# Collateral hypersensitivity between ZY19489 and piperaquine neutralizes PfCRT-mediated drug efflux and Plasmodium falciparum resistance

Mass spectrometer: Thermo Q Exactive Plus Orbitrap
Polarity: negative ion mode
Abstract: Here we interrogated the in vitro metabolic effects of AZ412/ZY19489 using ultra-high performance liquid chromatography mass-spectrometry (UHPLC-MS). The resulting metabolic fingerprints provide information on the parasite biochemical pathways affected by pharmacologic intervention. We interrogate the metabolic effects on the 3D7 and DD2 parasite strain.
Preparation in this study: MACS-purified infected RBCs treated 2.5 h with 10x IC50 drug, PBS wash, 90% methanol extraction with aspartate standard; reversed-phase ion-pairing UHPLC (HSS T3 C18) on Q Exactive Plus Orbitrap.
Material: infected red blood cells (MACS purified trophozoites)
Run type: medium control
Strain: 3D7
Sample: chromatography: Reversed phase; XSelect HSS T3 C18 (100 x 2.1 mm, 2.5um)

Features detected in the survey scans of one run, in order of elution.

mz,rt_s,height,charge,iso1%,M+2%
372.888,853,2.3e5,-,-,-
198.928,853,7.2e4,-,-,-
142.963,853,1.7e5,-,-,-
541.949,853,1.1e5,-,-,-
490.842,853,1.1e5,-,-,-
154.983,853,9.7e4,-,-,-
463.952,853,8.8e4,-,-,-
122.957,853,8.6e4,-,-,-
294.891,853,8.2e4,-,-,-
194.924,854,4.1e5,-,-,-
314.878,854,1.9e5,-,-,-
769.069,854,1.0e5,-,-,-
194.955,854,7.9e4,-,-,-
194.925,854,6.0e5,-,-,-
184.974,854,4.2e5,-,-,-
272.918,854,1.4e5,-,-,-
178.963,854,1.3e5,-,-,-
194.956,854,1.3e5,-,-,-
131.994,854,1.2e5,-,-,-
194.909,854,1.2e5,-,-,-
194.946,854,8.1e4,-,-,-
196.885,855,1.3e5,-,-,-
116.983,856,7.1e4,-,-,-
198.990,856,6.8e4,-,-,-
199.061,857,1.1e5,-,-,-
272.933,857,8.6e4,-,-,-
284.114,857,6.5e4,-,-,-
174.961,857,1.6e5,-,-,-
112.041,857,1.3e5,-,-,-
205.072,858,1.2e5,-,-,-
166.966,858,8.9e4,-,-,-
294.906,859,4.1e5,-,-,-
470.871,859,1.9e5,-,-,-
287.949,859,1.0e5,-,-,-
646.835,859,7.9e4,-,-,-
218.945,859,6.1e4,-,-,-
189.982,859,3.7e5,-,-,-
203.056,859,2.9e5,-,-,-
145.992,859,1.6e5,-,-,-
174.973,859,7.9e4,-,-,-
